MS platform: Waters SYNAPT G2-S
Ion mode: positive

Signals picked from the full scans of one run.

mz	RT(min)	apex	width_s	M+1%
530.527	15.59	5.1e2	45	37
335.343	15.62	4.7e2	7	-
281.089	15.64	5.2e2	12	-
402.408	15.64	5.1e2	84	-
799.255	15.74	4.0e2	6	-
266.999	15.79	5.3e2	13	-
631.109	15.82	3.8e2	28	-
801.250	15.86	3.8e2	12	-
366.408	15.89	4.3e2	22	-
538.158	15.90	6.8e2	9	-
503.105	15.90	5.4e2	82	-
779.148	15.92	8.7e2	17	-
614.178	15.92	7.5e2	45	-
326.378	15.96	1.1e3	105	-
689.198	15.96	5.3e2	22	-
282.050	15.99	4.2e2	43	-
763.215	16.04	5.8e2	32	-
401.215	16.11	5.3e2	28	-
837.241	16.11	4.0e2	7	-
689.189	16.11	3.9e2	10	-
781.153	16.13	5.4e2	7	-
258.279	16.13	4.9e2	12	-
762.221	16.16	1.5e3	7	-
614.178	16.16	6.6e2	19	-
800.241	16.16	4.7e2	17	-
357.067	16.19	4.6e2	33	-
415.035	16.22	1.0e3	85	-
519.137	16.24	3.9e2	25	-
169.133	16.29	5.9e2	64	-
208.169	16.31	1.6e3	195	-
801.240	16.31	4.9e2	12	-
326.965	16.31	4.2e2	26	37
279.093	16.44	7.9e2	151	-
130.159	16.49	9.9e2	88	-
614.179	16.49	6.8e2	18	-
143.035	16.49	4.9e2	5	-
342.019	16.49	4.2e2	7	-
781.145	16.51	8.1e2	13	52
516.539	16.51	6.9e2	95	-
194.154	16.56	7.8e2	36	-
429.087	16.56	5.0e2	36	-
613.181	16.60	1.6e3	142	31
240.232	16.66	4.4e2	49	-
528.512	16.69	4.8e2	16	-
551.636	16.73	5.5e2	9	-
182.192	16.76	3.9e2	8	-
355.069	16.78	1.5e3	83	-
836.235	16.78	1.1e3	34	-
241.272	16.78	1.0e3	97	-
356.070	16.78	7.3e2	21	-
802.246	16.78	4.8e2	10	-
836.228	16.80	6.4e2	8	-
503.111	16.80	4.5e2	8	-
226.178	16.80	4.4e2	15	-
143.031	16.81	6.9e2	12	-
209.153	16.83	4.6e2	51	-
783.146	16.83	4.1e2	54	-
139.914	16.85	5.3e2	11	-
269.303	16.90	7.0e2	18	-
707.120	16.90	6.0e2	15	-
689.203	16.90	4.7e2	9	-
614.178	16.96	7.4e2	57	34
688.197	16.98	1.3e3	43	-
781.150	16.98	6.9e2	6	-
537.164	17.00	1.4e3	119	-
801.242	17.00	8.0e2	13	-
221.084	17.00	4.2e2	20	-
530.526	17.01	5.7e2	17	-
124.086	17.03	6.5e2	26	-
230.247	17.06	7.9e2	21	-
763.216	17.06	6.0e2	7	-
335.338	17.08	3.9e2	19	-
460.477	17.12	5.3e2	31	-
782.152	17.13	6.5e2	17	-
226.181	17.13	5.4e2	12	-
143.040	17.17	6.0e2	22	-
538.166	17.18	8.2e2	10	-
182.190	17.18	4.9e2	23	-
488.507	17.18	4.2e2	26	-
100.076	17.20	3.9e2	15	-
522.596	17.23	5.0e2	5	-
836.236	17.28	8.2e2	13	-
779.148	17.33	1.8e3	81	-
142.047	17.33	3.9e2	16	-
226.179	17.35	6.1e2	34	-
613.170	17.37	6.5e2	12	-
176.875	17.38	1.1e3	73	-
708.129	17.40	6.2e2	37	-
282.051	17.42	3.9e2	22	-
111.092	17.44	5.5e2	25	-
439.174	17.50	5.1e2	15	-
422.470	17.50	3.9e2	7	-
160.901	17.52	5.7e2	45	-
389.395	17.53	4.5e2	10	-
706.130	17.55	1.3e3	50	-
801.245	17.58	1.5e3	55	-
631.111	17.58	1.1e3	54	-
112.896	17.62	1.0e3	82	-
141.050	17.64	5.4e2	9	-
114.893	17.67	5.3e2	33	-
802.245	17.70	7.2e2	39	56
286.042	17.70	3.9e2	23	-
614.180	17.74	5.1e2	34	-
285.336	17.77	3.8e2	7	-
632.111	17.78	6.5e2	12	-
402.408	17.80	7.1e2	4	-
725.227	17.80	4.2e2	26	-
321.130	17.82	4.5e2	12	-
688.198	17.84	8.2e2	32	-
114.893	17.84	4.4e2	30	-
201.071	17.87	4.0e2	9	-
143.041	17.89	6.6e2	8	-
633.109	17.89	5.8e2	25	-
836.235	17.89	5.4e2	17	-
355.069	17.90	9.8e2	38	-
460.476	17.90	4.6e2	12	-
706.130	17.92	1.4e3	70	-
356.069	17.96	4.7e2	10	-
782.147	17.99	6.2e2	16	42
141.050	17.99	6.1e2	32	-
500.480	18.01	3.8e2	8	-
375.212	18.01	3.8e2	6	-
706.133	18.04	1.3e3	10	-
633.117	18.04	5.1e2	11	-
781.147	18.07	1.3e3	93	-
707.128	18.09	1.2e3	84	46
802.243	18.10	5.6e2	26	-
287.041	18.12	7.6e2	15	-
224.025	18.16	1.0e3	44	-
382.996	18.19	4.0e2	29	-
369.018	18.21	4.8e2	28	-
126.999	18.21	4.0e2	39	-
123.040	18.22	6.1e2	43	-
308.012	18.24	5.2e2	36	-
279.952	18.24	4.9e2	14	-
762.222	18.26	5.5e2	15	-
141.052	18.26	4.8e2	7	-
226.024	18.26	4.7e2	11	-
201.072	18.28	5.8e2	19	-
225.024	18.28	4.7e2	26	-
613.186	18.30	6.1e2	9	-
165.050	18.30	5.1e2	22	-
287.044	18.34	5.2e2	10	-
287.038	18.36	8.8e2	9	-
688.197	18.37	7.3e2	48	-
356.070	18.39	4.3e2	32	-
761.234	18.39	4.2e2	9	-
323.986	18.39	4.2e2	7	-
464.997	18.39	4.1e2	27	-
280.950	18.44	6.1e2	56	-
145.028	18.46	8.2e2	85	-
833.227	18.54	7.5e2	10	-
761.205	18.54	5.4e2	9	-
761.223	18.57	1.2e3	10	-
278.951	18.59	1.7e3	69	-
782.148	18.59	7.5e2	66	-
244.022	18.62	5.7e2	7	-
708.128	18.64	5.9e2	15	-
279.953	18.71	3.8e2	13	-
420.962	18.73	5.0e2	5	-
287.047	18.74	3.8e2	10	-
783.141	18.74	3.8e2	18	-
268.034	18.84	7.8e2	45	27
136.940	18.84	4.6e2	37	-
101.008	18.86	1.5e3	139	-
171.098	18.86	1.2e3	67	-
382.998	18.86	9.5e2	22	-
201.072	18.86	5.0e2	14	-
140.988	18.86	4.2e2	26	-
308.014	18.88	6.0e2	43	-
325.012	18.88	4.7e2	11	-
184.996	18.88	4.5e2	25	-
708.133	18.88	4.3e2	22	-
307.012	18.89	1.5e3	74	-
367.020	18.89	1.3e3	54	-
439.171	18.89	1.0e3	112	27
551.634	18.89	9.6e2	11	-
368.021	18.89	7.2e2	42	-
401.215	18.89	5.7e2	9	-
404.989	18.89	5.5e2	43	-
268.039	18.89	4.3e2	10	-
300.024	18.89	4.0e2	36	-
369.018	18.91	8.1e2	21	-
762.218	18.91	7.5e2	47	-
267.037	18.91	7.3e2	64	-
309.010	18.91	5.7e2	12	-
245.018	18.91	5.7e2	30	-
324.985	18.91	5.4e2	17	-
360.954	18.91	3.8e2	28	-
322.989	18.93	1.0e3	106	-
165.051	18.93	5.8e2	45	-
225.024	18.93	4.4e2	48	-
182.999	18.94	1.0e3	71	-
262.978	18.94	5.9e2	66	-
402.409	18.94	5.2e2	10	37
613.181	18.96	8.7e2	19	-
161.042	18.96	4.1e2	19	-
244.021	19.01	5.2e2	26	-
783.149	19.03	4.1e2	10	-
243.020	19.05	1.4e3	82	-
